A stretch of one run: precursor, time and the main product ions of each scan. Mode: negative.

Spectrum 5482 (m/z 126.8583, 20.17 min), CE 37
<pre>
picco 126.9055: 100
</pre>

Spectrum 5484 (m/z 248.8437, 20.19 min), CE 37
<pre>
picco 98.9493: 100
picco 112.9860: 5
picco 126.9053: 11
picco 248.8443: 16
</pre>

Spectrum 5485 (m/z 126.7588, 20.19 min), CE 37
<pre>
picco 126.9053: 100
picco 127.0515: 1
</pre>

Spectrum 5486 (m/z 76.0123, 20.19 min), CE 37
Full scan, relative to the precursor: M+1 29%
<pre>
picco 76.0124: 100
</pre>

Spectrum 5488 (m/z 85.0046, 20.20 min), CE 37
<pre>
picco 68.6748: 13
picco 72.6236: 16
picco 78.3615: 12
picco 81.4144: 13
picco 85.0047: 100
</pre>

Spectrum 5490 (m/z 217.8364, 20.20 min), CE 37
<pre>
picco 112.0059: 8
picco 126.9053: 59
picco 141.1392: 7
picco 217.8359: 100
</pre>

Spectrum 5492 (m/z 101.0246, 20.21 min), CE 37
<pre>
picco 84.9514: 100
</pre>

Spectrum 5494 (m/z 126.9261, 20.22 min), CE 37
<pre>
picco 126.9053: 100
picco 127.0495: 1
</pre>

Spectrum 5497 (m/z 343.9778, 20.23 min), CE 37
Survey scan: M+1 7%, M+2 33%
<pre>
picco 72.4114: 6
picco 90.3776: 6
picco 98.9493: 100
picco 121.8819: 6
picco 145.5905: 8
picco 249.9684: 7
</pre>

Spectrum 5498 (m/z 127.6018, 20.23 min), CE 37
<pre>
picco 50.0062: 92
picco 50.7688: 87
picco 53.2212: 83
picco 87.3010: 100
</pre>

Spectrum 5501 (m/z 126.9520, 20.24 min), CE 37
<pre>
picco 126.9054: 100
picco 127.0490: 1
</pre>

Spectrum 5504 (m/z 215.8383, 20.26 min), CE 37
<pre>
picco 55.4470: 3
picco 72.5800: 4
picco 80.4772: 3
picco 90.0970: 3
picco 111.7949: 3
picco 126.9052: 54
picco 132.4939: 3
picco 215.8382: 100
</pre>

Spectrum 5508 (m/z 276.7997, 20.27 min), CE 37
<pre>
picco 126.9053: 100
picco 276.8000: 83
</pre>

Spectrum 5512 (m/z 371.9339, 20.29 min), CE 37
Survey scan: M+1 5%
<pre>
picco 126.9053: 100
</pre>

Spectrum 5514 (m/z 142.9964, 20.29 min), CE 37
<pre>
picco 67.9632: 9
picco 75.0089: 100
picco 99.1867: 8
picco 103.6292: 7
</pre>

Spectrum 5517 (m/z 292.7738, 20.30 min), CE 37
<pre>
picco 126.9053: 100
picco 292.7742: 34
</pre>

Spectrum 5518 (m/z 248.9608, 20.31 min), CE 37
<pre>
picco 98.9493: 100
picco 112.9860: 6
picco 126.9055: 12
</pre>

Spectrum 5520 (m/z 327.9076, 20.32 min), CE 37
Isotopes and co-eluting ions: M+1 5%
<pre>
picco 71.1336: 7
picco 126.9054: 100
</pre>

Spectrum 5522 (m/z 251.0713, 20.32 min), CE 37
<pre>
picco 79.9576: 14
picco 100.9464: 100
picco 126.9054: 11
picco 136.0077: 3
picco 207.0817: 23
picco 251.0716: 16
</pre>

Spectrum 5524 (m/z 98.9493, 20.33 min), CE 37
<pre>
picco 82.9544: 4
picco 98.9494: 100
</pre>

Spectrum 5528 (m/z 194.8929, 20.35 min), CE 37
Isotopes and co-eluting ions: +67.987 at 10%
<pre>
picco 126.9054: 100
picco 194.8930: 4
</pre>

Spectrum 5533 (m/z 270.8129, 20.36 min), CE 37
<pre>
picco 71.0202: 4
picco 71.0242: 3
picco 126.9054: 100
</pre>

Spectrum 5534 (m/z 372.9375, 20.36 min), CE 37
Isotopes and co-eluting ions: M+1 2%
<pre>
picco 59.9193: 2
picco 87.0361: 2
picco 126.9054: 100
picco 269.9331: 2
</pre>

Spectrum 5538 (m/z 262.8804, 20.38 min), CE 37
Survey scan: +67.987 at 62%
<pre>
picco 77.1019: 5
picco 109.8244: 6
picco 113.2123: 6
picco 126.9053: 100
picco 136.3235: 7
picco 162.2844: 6
picco 194.8926: 34
</pre>

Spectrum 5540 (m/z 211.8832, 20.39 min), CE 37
<pre>
picco 70.0084: 3
picco 78.0081: 3
picco 126.9054: 100
picco 211.8832: 15
</pre>

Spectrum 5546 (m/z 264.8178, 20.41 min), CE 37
<pre>
picco 57.1912: 8
picco 74.7089: 8
picco 98.9494: 100
picco 117.4514: 7
picco 126.9051: 74
</pre>

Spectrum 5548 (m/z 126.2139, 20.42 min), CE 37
<pre>
picco 50.7574: 38
picco 72.3857: 100
picco 94.2151: 50
picco 126.2156: 95
</pre>

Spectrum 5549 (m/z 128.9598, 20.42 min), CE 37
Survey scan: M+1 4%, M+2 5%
<pre>
picco 59.4548: 90
picco 59.5553: 92
picco 75.0986: 97
picco 80.4298: 90
picco 102.3840: 100
picco 122.6139: 92
</pre>

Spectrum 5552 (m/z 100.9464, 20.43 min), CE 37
<pre>
picco 71.1855: 1
picco 84.9514: 4
picco 100.9464: 100
</pre>

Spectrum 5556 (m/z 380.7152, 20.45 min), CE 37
<pre>
picco 126.9054: 100
picco 380.7153: 13
</pre>

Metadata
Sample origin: Mus musculus
MS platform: Thermo Q Exactive Plus Orbitrap
Genotype: wild type
Material: primary hepatocytes
Treatment: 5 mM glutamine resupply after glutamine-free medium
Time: 60 min after glutamine
Run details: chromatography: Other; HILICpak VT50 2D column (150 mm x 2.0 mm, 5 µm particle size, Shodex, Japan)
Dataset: GLS2KO vs WT mouse hepatocytes
